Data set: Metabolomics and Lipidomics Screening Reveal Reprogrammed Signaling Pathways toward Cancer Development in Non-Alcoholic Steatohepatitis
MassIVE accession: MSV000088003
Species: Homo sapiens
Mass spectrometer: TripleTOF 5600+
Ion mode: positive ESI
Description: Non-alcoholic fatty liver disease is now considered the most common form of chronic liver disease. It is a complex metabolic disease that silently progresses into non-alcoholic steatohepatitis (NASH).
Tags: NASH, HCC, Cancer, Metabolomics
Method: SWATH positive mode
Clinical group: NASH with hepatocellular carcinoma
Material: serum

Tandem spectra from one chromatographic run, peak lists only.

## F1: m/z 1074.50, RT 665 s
Peak m/z;I(rel)
1070.4408;0.457
1069.5585;0.664
1068.5519;0.578
1068.4197;0.639
1066.9875;0.456
1066.5985;0.484
1066.1851;0.542
1065.8326;0.573
1065.5541;1.000
1064.2772;0.424
1062.4043;0.544
1062.1586;0.542
1061.6742;0.481
1059.6769;0.482
1059.5413;0.424
1057.5748;0.480
1056.6233;0.452
1055.3395;0.600
1054.4941;0.630
1053.5685;0.933
1053.4547;0.479
1052.9624;0.723
1052.7913;0.755
1052.6069;0.719
1052.4363;0.843
1051.5568;0.690
626.3639;0.582

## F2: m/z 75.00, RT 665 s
Peak m/z;I(rel)
72.0824;0.024
70.0668;0.012
69.0430;0.139
65.0406;0.022
61.0376;0.071
60.0814;0.049
60.0539;0.093
59.0483;1.000
53.0386;0.051
53.0005;0.097
51.0220;0.040
50.0153;0.045

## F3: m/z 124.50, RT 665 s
Peak m/z;I(rel)
122.0750;0.183
121.0714;0.068
121.0279;0.092
118.0844;1.000
116.0615;0.135
115.0825;0.089
112.8949;0.067
109.0086;0.175
91.0543;0.099
83.0634;0.076
81.0542;0.075
79.0485;0.074
78.0327;0.110
77.0378;0.128
73.0650;0.152
72.9350;0.053
72.0784;0.115
70.0639;0.166
67.0476;0.249
65.0368;0.109
61.0265;0.073
59.0707;0.185
59.0477;0.276
58.0636;0.557
58.0270;0.081
55.0532;0.086
53.0376;0.076
51.0241;0.090

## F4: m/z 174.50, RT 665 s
Peak m/z;I(rel)
172.0917;0.258
171.0964;0.306
170.0972;0.515
169.0842;0.290
168.0919;0.446
163.1161;0.251
163.0395;0.631
162.1104;0.488
161.0941;0.406
158.0920;0.450
156.0779;0.308
150.0972;0.302
149.0203;1.000
146.0633;0.343
135.0822;0.272
135.0413;0.547
131.0857;0.411
130.0640;0.636
128.0555;0.531
121.0918;0.490
120.0787;0.353
119.0450;0.404
115.0537;0.292
91.0549;0.260
79.0516;0.265
77.0378;0.283
73.0644;0.359
67.0539;0.263

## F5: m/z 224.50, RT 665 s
Peak m/z;I(rel)
220.1754;0.285
218.1902;0.163
217.1002;0.382
214.2340;0.182
214.0798;0.176
212.1625;0.280
209.1149;0.320
207.1694;0.200
207.0306;0.180
206.1586;0.180
205.1575;1.000
203.0572;0.411
191.1093;0.226
179.1046;0.217
175.1489;0.203
159.0644;0.418
149.0197;0.743
147.0898;0.152
145.1020;0.186
135.0780;0.151
133.0968;0.177
129.0688;0.197
128.0648;0.141
124.0763;0.156
119.0842;0.147
107.0818;0.159
105.0377;0.142
95.0825;0.160

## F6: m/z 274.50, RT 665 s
Peak m/z;I(rel)
265.2144;0.024
261.1283;0.021
255.1137;0.036
239.1276;0.024
236.1206;0.028
231.1379;0.023
230.1457;0.028
229.1443;0.191
228.0938;0.022
225.1546;0.034
219.0981;0.019
206.0851;0.029
205.0872;0.075
203.1121;0.022
201.0444;0.028
197.1044;0.031
188.0902;0.023
183.0949;0.023
177.1056;0.024
161.0968;0.024
150.0275;0.105
149.0240;1.000
133.0890;0.028
121.0307;0.033
119.0871;0.024
85.0290;0.307
60.0814;0.025
57.0698;0.027

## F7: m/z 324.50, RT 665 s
Peak m/z;I(rel)
317.1435;0.093
316.1353;0.245
315.1349;0.720
314.1327;0.147
313.1554;0.096
312.2136;0.131
311.2011;0.216
310.2030;1.000
309.2269;0.059
309.1696;0.078
302.1277;0.096
301.2282;0.075
301.1208;0.159
300.2170;0.093
299.1396;0.149
297.1218;0.062
287.1400;0.132
284.1076;0.085
283.1081;0.180
269.1268;0.116
255.1118;0.130
251.1303;0.135
243.1111;0.064
227.1114;0.059
216.1135;0.097
215.1172;0.496
174.0909;0.089
85.0285;0.221

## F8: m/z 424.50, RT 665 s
Peak m/z;I(rel)
416.3163;0.055
415.3015;0.370
415.1708;0.059
414.3022;1.000
413.2857;0.036
413.1855;0.086
412.2878;0.095
411.2089;0.044
409.1939;0.041
405.2318;0.037
404.3368;0.036
402.1806;0.041
385.2068;0.042
384.0831;0.062
340.2655;0.039
339.2698;0.194
337.2574;0.053
321.2580;0.081
313.1552;0.042
295.1001;0.038
229.1539;0.035
227.0472;0.046
208.0322;0.034
185.1239;0.051
177.1209;0.040
158.0780;0.042
149.0242;0.040
133.0956;0.052

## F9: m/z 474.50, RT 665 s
Peak m/z;I(rel)
472.2478;1.000
470.2281;0.089
467.3195;0.053
466.3214;0.101
462.2762;0.091
448.3077;0.067
446.1269;0.073
445.1234;0.145
431.2983;0.070
431.0870;0.069
430.2966;0.257
430.0908;0.105
429.0892;0.188
426.2677;0.092
414.3034;0.102
412.2825;0.225
412.2271;0.080
369.1218;0.059
347.1617;0.183
345.1472;0.076
342.0228;0.066
341.0202;0.177
333.2242;0.055
329.1529;0.053
287.1405;0.112
269.1305;0.053
221.0860;0.066
209.1309;0.064

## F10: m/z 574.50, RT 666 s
Peak m/z;I(rel)
572.9878;0.139
569.1979;0.198
568.1905;0.328
567.1823;1.000
566.1415;0.083
564.3451;0.094
561.3546;0.086
559.4662;0.145
555.2512;0.082
555.0808;0.070
554.3279;0.101
553.2702;0.140
552.2178;0.089
551.3230;0.082
551.2139;0.280
544.4331;0.077
472.2589;0.086
470.2626;0.340
396.0404;0.069
391.1522;0.474
376.1779;0.090
375.1815;0.277
356.2929;0.084
345.1801;0.114
344.1707;0.151
343.1724;0.074
324.0622;0.128
221.0839;0.076

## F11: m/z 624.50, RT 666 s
Peak m/z;I(rel)
613.3459;0.024
613.1855;0.018
612.1927;0.030
611.3242;0.022
611.1817;0.030
610.1863;0.057
609.3552;0.026
608.3376;0.052
607.2349;0.018
591.3338;0.020
590.3287;0.034
473.3086;0.032
472.3000;0.127
452.3264;0.018
451.3229;0.114
450.3223;0.237
434.3209;0.021
433.3158;0.137
432.3113;0.400
416.3035;0.064
415.3028;0.363
414.2997;1.000
355.0725;0.048
340.2695;0.023
339.2669;0.095
321.2540;0.046
201.1622;0.019
175.1481;0.018

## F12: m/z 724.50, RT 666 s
Peak m/z;I(rel)
721.2474;0.176
720.2356;0.381
719.2289;0.701
718.2512;0.155
714.2742;0.180
713.3976;0.131
710.2800;0.219
709.3975;0.136
709.2896;0.315
708.3830;0.972
708.2813;0.141
707.3957;0.203
707.2882;0.184
706.3887;0.145
705.2499;0.159
704.2570;0.521
703.2733;0.552
702.2651;1.000
701.3868;0.141
688.2002;0.277
687.2056;0.366
671.2325;0.194
625.1435;0.127
609.1343;0.162
593.3358;0.132
527.2286;0.164
526.2370;0.328
416.0749;0.137

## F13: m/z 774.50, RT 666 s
Peak m/z;I(rel)
772.4514;0.354
772.3854;0.609
770.4039;0.375
768.1646;0.423
767.3784;0.656
764.4573;0.419
764.3715;0.377
762.2533;0.513
761.3480;0.843
761.2114;0.374
760.3738;0.608
760.2020;0.444
759.3984;0.374
759.2264;0.561
758.3549;0.513
758.2296;0.492
757.3757;0.464
757.2770;0.370
756.3469;0.445
756.2524;1.000
753.2599;0.741
752.1686;0.415
751.3393;0.415
740.2150;0.367
730.2958;0.364
726.2436;0.841
724.2604;0.936
593.3364;0.516

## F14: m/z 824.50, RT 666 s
Peak m/z;I(rel)
820.5028;0.307
819.4643;0.263
819.3228;0.350
818.4293;0.349
817.4096;0.545
817.3265;0.394
816.1621;1.000
815.1887;0.612
813.4223;0.478
813.3820;0.370
812.4943;0.524
812.3396;0.368
808.5034;0.260
808.4147;0.390
807.3290;0.870
806.4678;0.564
806.3182;0.435
804.9600;0.582
804.5587;0.261
803.3817;0.304
802.4731;0.434
802.1895;0.452
801.4150;0.562
801.1926;0.346
742.2178;0.270
740.2258;0.414
724.2501;0.492
526.1723;0.281

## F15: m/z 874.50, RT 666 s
Peak m/z;I(rel)
872.1062;0.351
871.4788;0.382
871.4225;0.318
870.9182;0.382
870.5593;0.385
870.4537;0.319
870.3556;0.254
869.3523;0.384
867.5248;0.508
866.1827;0.254
864.4246;0.795
863.7336;0.797
862.4742;0.253
862.2254;0.316
861.4495;0.383
861.3934;0.254
860.1036;0.569
859.3811;0.317
859.1237;0.604
858.4584;0.636
856.1589;0.284
855.3390;0.630
854.5131;0.441
851.3292;0.475
839.3439;0.499
782.2097;0.573
740.2264;1.000
724.2486;0.466

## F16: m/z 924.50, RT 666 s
Peak m/z;I(rel)
921.5665;0.647
920.3363;0.385
919.4334;0.449
918.4060;1.000
916.6898;0.385
916.1212;0.769
914.4221;0.581
913.3790;0.320
912.9608;0.387
910.3467;0.895
909.4822;0.447
909.1879;0.869
908.8849;0.419
907.4774;0.383
907.2675;0.386
907.2200;0.386
906.4928;0.385
905.4629;0.320
904.5231;0.481
904.1239;0.637
902.4219;0.382
895.4357;0.380
889.1038;0.568
801.1660;0.363
798.1849;0.603
724.2518;0.399
472.2579;0.322
429.0943;0.351

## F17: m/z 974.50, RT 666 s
Peak m/z;I(rel)
972.5803;0.405
972.1129;0.603
971.3709;0.803
970.5452;0.401
967.9879;0.572
967.0439;0.368
966.2568;0.400
965.5753;0.601
965.4537;0.400
964.7140;0.605
964.4008;1.000
963.6993;0.504
963.5502;0.600
963.4047;0.468
962.1257;0.705
961.9596;0.533
961.2945;0.403
960.7905;0.599
959.5652;0.539
958.4990;0.602
957.4930;0.799
954.4728;0.599
953.5683;0.530
953.4724;0.464
953.1148;0.398
951.4719;0.801
820.9567;0.431
724.2431;0.524

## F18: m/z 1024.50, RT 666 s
Peak m/z;I(rel)
1022.5173;0.926
1022.3881;0.526
1021.5114;1.000
1021.4348;0.225
1020.8210;0.374
1019.9677;0.224
1017.5794;0.299
1016.6181;0.262
1015.4716;0.430
1014.4472;0.224
1011.4791;0.261
1010.0155;0.600
1009.5850;0.244
1009.5428;0.262
1008.5089;0.298
1007.3893;0.450
1006.5858;0.301
1006.0314;0.297
1005.5392;0.372
1005.2854;0.596
1004.6243;0.260
1003.3602;0.408
1001.5488;0.651
1001.4515;0.336
657.2510;0.348

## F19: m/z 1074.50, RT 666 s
Peak m/z;I(rel)
1070.5138;1.000
1069.4081;0.638
1067.5735;0.919
1066.8807;0.477
1066.5165;0.477
1065.5449;0.521
1065.4935;0.600
1064.6102;0.635
1063.9731;0.519
1063.8179;0.635
1063.0027;0.555
1062.5884;0.714
1062.0452;0.555
1061.6525;0.995
1061.4825;0.998
1060.7220;0.678
1060.6564;0.916
1059.9304;0.634
1059.6671;0.634
1055.5842;0.476
1054.6163;0.632
1053.3831;0.553
1052.3928;0.556
1051.9948;0.631
1051.5576;0.637
1051.3948;0.947
1050.9324;0.631

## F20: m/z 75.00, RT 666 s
Peak m/z;I(rel)
72.0776;0.022
72.0457;0.017
70.0624;0.155
69.0451;0.061
67.0536;0.022
65.0349;0.021
61.0397;0.197
60.0808;0.041
60.0511;0.057
59.0489;1.000
58.0644;0.021
58.0304;0.015
53.0390;0.014
53.0018;0.251

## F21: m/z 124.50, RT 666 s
Peak m/z;I(rel)
122.0925;0.103
121.0960;0.060
121.0284;0.206
120.0752;0.095
119.0845;0.085
118.0862;1.000
114.0908;0.067
109.0758;0.065
109.0091;0.082
107.0558;0.064
106.0641;0.073
98.0594;0.062
93.0623;0.121
91.0534;0.149
84.9572;0.123
84.0419;0.115
79.0545;0.077
77.0388;0.062
73.0639;0.174
70.0635;0.144
67.0536;0.089
65.0368;0.247
60.0427;0.060
59.0712;0.060
59.0481;0.361
58.0640;0.364
55.0526;0.064
51.0228;0.089

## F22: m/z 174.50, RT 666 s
Peak m/z;I(rel)
171.1487;0.280
170.0961;0.383
165.0634;0.275
163.0390;0.432
162.1057;0.391
158.1594;0.349
158.0928;0.270
153.0902;0.570
149.0244;1.000
135.0943;0.304
133.0979;0.284
133.0674;0.516
130.0684;0.686
128.0585;0.280
120.0791;0.541
119.0829;0.303
117.0656;0.600
107.0812;0.606
105.0709;0.412
105.0308;0.378
97.9735;0.272
91.0532;0.457
84.9578;0.298
81.0692;0.555
79.0543;0.383
77.0368;0.339
67.0536;0.316
55.0543;0.321

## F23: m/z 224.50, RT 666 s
Peak m/z;I(rel)
220.1858;0.418
219.1806;0.195
219.0595;0.152
217.1938;0.261
217.1040;0.214
212.1665;0.458
209.1213;0.218
206.1609;0.155
205.1602;1.000
203.1562;0.156
203.0563;0.161
197.1098;0.183
194.1573;0.261
191.1069;0.169
188.0697;0.154
185.1109;0.204
177.1294;0.150
177.0543;0.294
166.1616;0.169
163.1158;0.155
159.0676;0.255
149.1335;0.189
149.0241;0.663
145.1016;0.193
141.0015;0.218
135.0842;0.164
133.1022;0.287
128.0635;0.165

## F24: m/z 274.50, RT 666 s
Peak m/z;I(rel)
272.1533;0.033
271.1440;0.019
270.2779;0.055
270.1457;0.019
267.1401;0.021
263.1184;0.032
254.2502;0.023
253.1447;0.020
241.1407;0.021
241.0943;0.020
240.1427;0.019
229.1461;0.133
219.2011;0.021
211.1304;0.021
207.1308;0.021
205.0900;0.079
201.0502;0.019
196.1147;0.023
177.1268;0.030
161.0991;0.026
150.0280;0.103
149.0249;1.000
144.1010;0.021
127.1139;0.028
121.0279;0.045
85.0289;0.278
60.0822;0.022
57.0701;0.045

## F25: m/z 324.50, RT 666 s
Peak m/z;I(rel)
316.1378;0.263
315.1345;0.946
314.1392;0.210
313.1584;0.135
312.2170;0.123
311.2050;0.221
310.2009;1.000
308.2284;0.084
301.1221;0.224
297.1242;0.095
291.1342;0.096
287.1390;0.139
283.1100;0.155
270.1241;0.084
269.1291;0.177
256.1042;0.136
255.1146;0.193
252.1041;0.090
251.1301;0.108
241.0928;0.084
231.1108;0.101
227.1212;0.115
216.1117;0.182
215.1180;0.762
213.1021;0.116
187.1228;0.115
112.8965;0.087
85.0282;0.316

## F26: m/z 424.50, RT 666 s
Peak m/z;I(rel)
416.3024;0.048
415.3055;0.349
415.1469;0.051
414.3028;1.000
413.2865;0.050
412.2839;0.114
401.1776;0.038
386.1894;0.037
385.1808;0.048
384.0797;0.055
341.0235;0.030
340.2758;0.036
339.2707;0.176
337.2512;0.038
321.2575;0.085
320.2390;0.033
319.2440;0.035
313.1548;0.032
297.0866;0.028
227.0515;0.041
221.0880;0.048
215.1787;0.048
201.1653;0.030
185.1344;0.037
177.1248;0.032
171.1220;0.031
158.0823;0.053
133.0997;0.035

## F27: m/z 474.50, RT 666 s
Peak m/z;I(rel)
472.2448;1.000
466.3194;0.088
462.2842;0.174
461.1803;0.103
460.1749;0.074
453.2111;0.090
448.3071;0.118
447.1239;0.103
446.1193;0.105
445.1198;0.305
431.3042;0.083
431.0863;0.077
430.2962;0.432
430.0865;0.102
429.0887;0.218
426.2615;0.097
414.3007;0.097
413.2899;0.098
412.2839;0.323
369.1247;0.109
347.1652;0.111
345.1449;0.109
342.0212;0.074
341.0182;0.233
293.1707;0.093
287.1428;0.136
221.0856;0.074
209.1337;0.074

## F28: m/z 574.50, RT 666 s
Peak m/z;I(rel)
572.9928;0.222
572.3239;0.064
571.0047;0.069
569.2927;0.106
569.1800;0.148
568.1908;0.279
567.3121;0.081
567.1794;1.000
565.2477;0.157
564.3847;0.072
562.3053;0.060
561.2336;0.075
557.4584;0.108
556.0878;0.071
555.2705;0.123
553.3168;0.065
551.2079;0.222
472.2755;0.119
470.2641;0.245
468.2503;0.060
396.0438;0.154
392.1536;0.070
391.1479;0.372
385.1463;0.064
375.1768;0.279
345.1805;0.135
344.1674;0.113
343.1659;0.108

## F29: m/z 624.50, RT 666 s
Peak m/z;I(rel)
621.2200;0.018
618.3455;0.018
613.1889;0.024
612.1804;0.036
611.1901;0.051
610.3527;0.018
610.1824;0.086
609.3482;0.022
608.3384;0.047
590.3281;0.026
473.3040;0.035
472.3038;0.115
452.3294;0.021
451.3226;0.106
450.3220;0.299
434.3128;0.021
433.3137;0.142
432.3105;0.432
416.3073;0.065
415.3052;0.324
414.2996;1.000
356.0708;0.024
355.0691;0.054
340.2726;0.029
339.2672;0.105
321.2588;0.055
215.1788;0.019
201.1632;0.020

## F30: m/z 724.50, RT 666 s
Peak m/z;I(rel)
721.2334;0.126
720.4330;0.148
720.2426;0.498
719.2346;0.565
714.3170;0.115
713.3330;0.196
712.3855;0.158
711.3488;0.125
711.2611;0.190
709.4117;0.354
709.2983;0.223
708.3900;0.816
708.2736;0.217
707.3969;0.179
706.3688;0.190
706.2763;0.141
705.2869;0.276
704.2676;0.315
703.2661;0.585
702.3260;0.120
702.2668;1.000
701.3864;0.120
687.2039;0.380
657.1710;0.141
628.1779;0.112
593.3203;0.144
526.2350;0.384
416.0743;0.129

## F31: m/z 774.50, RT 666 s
Peak m/z;I(rel)
772.4031;0.270
771.9922;0.215
771.3763;0.502
771.2679;0.215
768.4845;0.270
767.3401;0.524
766.2154;0.357
766.1294;0.216
765.2998;0.324
765.2541;0.216
764.4365;0.287
764.2933;0.321
764.2192;0.214
762.6857;0.321
761.3441;0.429
760.4642;0.269
760.2430;0.305
759.2198;0.538
758.2213;0.341
757.3087;0.213
756.2680;0.284
753.2953;0.588
752.1376;0.212
740.2054;0.389
725.2572;0.420
724.2378;1.000
708.2589;0.275
500.2508;0.260

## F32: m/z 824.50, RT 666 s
Peak m/z;I(rel)
821.5233;0.500
819.2864;0.374
818.3974;0.686
818.2398;0.436
817.4064;1.000
817.2819;0.313
817.1307;0.596
817.0087;0.377
816.2979;0.311
816.1696;0.374
815.3780;0.407
815.2631;0.563
815.1592;0.344
814.3845;0.373
814.1530;0.848
811.4021;0.810
811.2903;0.310
809.4141;0.593
808.4838;0.282
808.2803;0.310
805.3673;0.680
804.4401;0.561
804.1913;0.589
802.2701;0.342
740.2009;0.359
355.0692;0.435
274.1003;0.469
112.8964;0.280

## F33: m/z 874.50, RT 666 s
Peak m/z;I(rel)
874.5021;0.335
872.2953;0.574
872.1188;0.427
871.4164;0.525
870.4291;0.668
870.2973;0.569
870.1265;0.379
869.4160;0.476
869.3438;0.502
867.4084;0.473
866.1361;0.358
863.4187;0.332
863.2292;0.331
862.6484;0.331
862.4849;0.380
861.6266;0.570
861.4287;1.000
860.3563;0.377
859.2382;0.330
857.3936;0.356
856.5311;0.496
855.3224;0.329
853.3887;0.732
852.8236;0.495
840.5021;0.420
838.1028;0.372
798.1735;0.776
724.2366;0.562

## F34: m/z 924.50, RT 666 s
Peak m/z;I(rel)
924.4882;0.503
921.6692;0.474
921.4554;0.537
921.0580;0.564
919.4350;0.692
918.4950;0.626
918.3484;0.599
916.5013;0.502
916.1810;0.473
914.4549;1.000
913.3914;0.410
911.9669;0.437
909.4141;0.623
908.2358;0.810
907.9880;0.498
907.7247;0.688
906.6820;0.470
906.4165;0.592
905.5073;0.971
905.4285;0.438
904.5207;0.560
902.3753;0.435
901.5719;0.434
900.8282;0.749
799.1694;0.559
724.2443;0.556
626.3317;0.466

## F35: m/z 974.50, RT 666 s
Peak m/z;I(rel)
972.5831;0.678
972.3287;0.597
971.5904;0.490
971.3914;0.518
970.0376;0.378
968.4442;0.432
968.3276;0.873
967.7368;0.408
967.5150;0.407
965.4940;1.000
965.2878;0.377
965.1202;0.406
963.5897;0.378
963.3387;0.513
962.0194;0.622
961.5307;0.380
961.4501;0.460
961.2001;0.406
960.8912;0.430
960.6854;0.484
959.5778;0.379
959.4791;0.457
959.4166;0.511
958.5997;0.645
958.3859;0.512
957.5204;0.648
957.3792;0.406
953.4096;0.486

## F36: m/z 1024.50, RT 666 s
Peak m/z;I(rel)
1022.8976;0.681
1022.5322;0.796
1022.4100;0.313
1021.5247;1.000
1021.3514;0.285
1020.2706;0.343
1019.9971;0.770
1019.5129;0.428
1018.5552;0.736
1018.2077;0.396
1017.6474;0.399
1016.1879;0.565
1014.5589;0.342
1013.6280;0.339
1011.5983;0.652
1009.5421;0.483
1007.9932;0.845
1007.5246;0.824
1007.0428;0.338
1006.9661;0.341
1005.5269;0.623
1004.8436;0.337
1004.4221;0.337
1003.3880;0.536
1001.0600;0.449
1000.5871;0.535

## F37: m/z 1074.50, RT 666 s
Peak m/z;I(rel)
1072.8604;0.473
1072.4213;0.502
1071.4622;0.563
1070.6302;0.563
1070.4088;0.625
1068.5800;1.000
1067.9679;0.378
1066.3389;0.406
1066.2927;0.437
1065.9331;0.437
1065.5986;0.501
1063.8270;0.499
1063.3618;0.499
1062.4824;0.499
1061.6106;0.503
1060.6627;0.685
1060.2758;0.563
1058.3892;0.560
1056.5143;0.500
1056.3966;0.622
1055.4967;0.658
1054.5186;0.993
1053.5438;0.375
1052.7728;0.496
1051.2574;0.434
1042.6577;0.556
1035.5118;0.492
664.3036;0.423

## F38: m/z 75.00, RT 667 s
Peak m/z;I(rel)
70.0648;0.020
69.0458;0.080
67.0529;0.053
61.0367;0.239
61.0073;0.013
60.0494;0.095
59.0488;1.000
58.0265;0.125
56.0478;0.030
55.0410;0.048
54.0066;0.024
53.0384;0.071
53.0016;0.224
52.0242;0.023

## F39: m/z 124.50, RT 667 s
Peak m/z;I(rel)
122.0972;0.144
121.0284;0.248
119.0859;0.096
118.0844;1.000
116.0734;0.085
114.0886;0.297
109.0674;0.162
109.0088;0.109
108.0798;0.108
102.0473;0.079
100.0749;0.105
93.0557;0.227
92.0493;0.100
91.0539;0.316
81.0672;0.087
79.0514;0.171
77.0388;0.160
73.0623;0.149
72.0789;0.104
70.0636;0.248
65.0378;0.310
61.0351;0.088
59.0726;0.211
59.0469;0.599
58.0635;0.767
57.0698;0.080
55.0514;0.116
51.0212;0.162

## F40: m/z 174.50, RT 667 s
Peak m/z;I(rel)
170.0939;0.671
169.0775;0.322
163.0405;0.748
162.1113;0.952
159.0709;0.357
156.0814;0.620
152.1391;0.328
149.0230;1.000
135.0940;0.474
135.0441;0.764
133.0693;0.695
130.0861;0.386
130.0655;0.629
129.0641;0.588
127.0544;0.281
123.1148;0.294
120.0802;0.507
119.0571;0.367
107.0453;0.294
105.0676;0.419
91.0539;0.375
84.9595;0.459
81.0680;0.401
77.0379;0.453
73.0626;0.365
70.0650;0.297
67.0546;0.437
55.0530;0.303

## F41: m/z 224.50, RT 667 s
Peak m/z;I(rel)
220.1820;0.419
219.1738;0.309
217.0994;0.471
213.1693;0.229
212.1635;0.572
209.1177;0.241
207.1685;0.210
205.1574;0.991
203.0661;0.245
195.1412;0.205
194.1556;0.474
184.1678;0.263
179.1055;0.217
177.1280;0.236
166.1582;0.209
165.0554;0.241
160.0715;0.205
159.0659;0.304
149.0236;1.000
145.1005;0.246
136.0718;0.231
135.0787;0.194
133.0993;0.193
133.0704;0.181
131.0827;0.215
129.0724;0.326
128.0589;0.301
69.0676;0.192

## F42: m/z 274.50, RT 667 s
Peak m/z;I(rel)
271.1215;0.026
261.1203;0.042
259.2042;0.039
255.1633;0.029
255.1172;0.025
253.1390;0.027
245.1005;0.034
241.1399;0.023
239.1503;0.023
237.0916;0.023
229.1411;0.168
217.0972;0.023
213.1036;0.023
212.1378;0.028
211.1225;0.023
207.0869;0.025
205.0870;0.060
201.0461;0.059
189.1240;0.026
166.0782;0.024
161.0960;0.046
150.0275;0.098
149.0222;1.000
144.0990;0.032
141.0685;0.025
121.0268;0.053
85.0292;0.250
57.0694;0.029

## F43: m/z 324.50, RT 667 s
Peak m/z;I(rel)
317.1382;0.104
316.1287;0.234
315.1317;0.890
314.1464;0.161
313.1523;0.298
312.2165;0.101
311.2035;0.271
310.2010;1.000
301.1184;0.151
299.1316;0.088
297.1197;0.114
291.1281;0.100
287.1350;0.117
283.1091;0.126
269.1254;0.229
256.0949;0.127
255.1080;0.161
251.1253;0.112
243.1097;0.089
241.0948;0.100
240.0887;0.105
216.1192;0.124
215.1156;0.707
214.1113;0.093
190.0854;0.130
180.0990;0.099
121.0976;0.093
85.0261;0.375

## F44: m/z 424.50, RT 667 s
Peak m/z;I(rel)
416.3080;0.090
415.3018;0.362
415.1797;0.050
414.2964;1.000
413.2875;0.056
412.2806;0.195
411.2094;0.053
397.2178;0.044
395.4087;0.050
385.1988;0.053
384.0760;0.115
340.2643;0.050
339.2658;0.158
337.2484;0.046
321.2491;0.076
313.1508;0.077
295.1027;0.045
243.1114;0.044
237.1480;0.048
215.1796;0.075
213.1623;0.044
199.1484;0.047
185.1254;0.056
177.1240;0.068
159.1134;0.060
158.0802;0.058
149.0200;0.065
133.0945;0.050

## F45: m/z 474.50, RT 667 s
Peak m/z;I(rel)
472.2454;1.000
470.2478;0.108
467.2045;0.082
466.3143;0.101
462.2808;0.131
461.1882;0.083
448.3114;0.087
446.1216;0.104
445.1274;0.115
431.3020;0.079
430.2931;0.245
430.0921;0.067
429.0876;0.108
426.2662;0.120
415.3092;0.068
414.3020;0.153
413.2964;0.081
412.2860;0.214
369.1202;0.074
347.1566;0.193
345.1470;0.118
341.0176;0.176
337.2597;0.102
287.1380;0.099
281.0543;0.070
275.1660;0.066
221.0866;0.085
209.1342;0.070

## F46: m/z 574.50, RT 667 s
Peak m/z;I(rel)
572.9861;0.219
571.2576;0.135
569.3128;0.203
569.1838;0.223
568.1854;0.435
567.1812;1.000
564.2255;0.165
563.2777;0.206
559.3145;0.118
557.4570;0.159
556.2139;0.102
555.2492;0.220
553.2659;0.173
552.2089;0.214
551.5056;0.123
551.2653;0.266
551.2021;0.195
526.2601;0.100
471.2742;0.109
470.2670;0.452
469.2615;0.131
414.2952;0.093
396.0411;0.190
391.1494;0.390
375.1812;0.308
345.1852;0.146
344.1774;0.150
343.1656;0.170

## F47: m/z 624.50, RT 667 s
Peak m/z;I(rel)
621.2409;0.016
614.3375;0.014
612.1864;0.028
611.1823;0.042
610.1848;0.062
608.3419;0.040
590.3289;0.022
473.3034;0.023
472.2991;0.107
451.3243;0.087
450.3188;0.234
434.3120;0.018
433.3133;0.123
432.3094;0.426
416.3024;0.045
415.3026;0.340
414.2993;1.000
356.0671;0.017
355.0699;0.046
340.2714;0.033
339.2689;0.106
321.2585;0.047
252.1560;0.016
238.1441;0.022
215.1779;0.014
201.1601;0.018
175.1483;0.018
158.0804;0.023

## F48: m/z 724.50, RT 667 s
Peak m/z;I(rel)
722.2410;0.133
721.2487;0.123
720.2453;0.345
719.2347;0.616
717.3333;0.141
716.3381;0.119
715.2930;0.246
714.3021;0.171
712.3969;0.119
711.2883;0.241
710.3873;0.201
709.3906;0.394
709.2462;0.123
708.3985;0.920
708.2898;0.180
707.4146;0.135
706.3764;0.122
705.2878;0.153
704.2578;0.393
703.2550;0.477
702.2721;1.000
689.2012;0.130
688.2178;0.237
687.2033;0.406
671.2289;0.123
608.1365;0.118
527.2359;0.158
526.2326;0.347

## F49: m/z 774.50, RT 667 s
Peak m/z;I(rel)
772.3865;0.469
770.2053;0.326
769.3285;0.303
768.2740;0.632
768.2230;0.492
766.2588;0.279
763.3661;0.421
763.2587;0.349
762.3347;0.278
762.2144;0.463
761.3749;0.372
761.2127;0.350
760.4648;0.417
760.2226;0.747
759.3825;0.560
758.3701;0.370
758.2195;0.975
756.2245;0.278
753.3501;0.276
752.3594;0.278
752.2339;0.301
741.2593;0.506
740.2211;0.896
734.3588;0.318
726.2177;0.476
725.1526;0.342
724.2515;1.000
664.2863;0.588

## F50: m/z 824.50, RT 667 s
Peak m/z;I(rel)
819.3477;0.392
818.4101;0.375
817.6122;0.248
817.4071;1.000
816.4196;0.213
816.1614;0.248
816.1324;0.214
815.4052;0.498
814.3037;0.321
814.1376;0.518
813.3936;0.354
812.3411;0.247
810.3437;0.247
809.3969;0.390
809.3282;0.338
808.8277;0.212
808.4721;0.389
807.2775;0.282
806.4710;0.212
805.4026;0.283
805.3467;0.479
803.3895;0.336
803.2020;0.316
802.4249;0.373
801.1841;0.212
800.4028;0.265
708.2588;0.249
355.0648;0.317

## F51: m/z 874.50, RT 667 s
Peak m/z;I(rel)
872.1104;0.313
871.3841;1.000
870.8813;0.243
870.4105;0.243
870.3035;0.505
869.1651;0.262
867.4465;0.277
865.4865;0.279
863.4512;0.415
862.4739;0.278
862.2696;0.278
861.4321;0.207
857.1331;0.260
856.2513;0.417
856.1478;0.242
855.3521;0.206
855.1295;0.208
854.2950;0.344
852.4120;0.309
843.3138;0.207
814.1574;0.405
798.1822;0.301
782.2234;0.263
741.2003;0.256
740.2130;0.320
724.2789;0.285
593.5263;0.187
577.5425;0.372
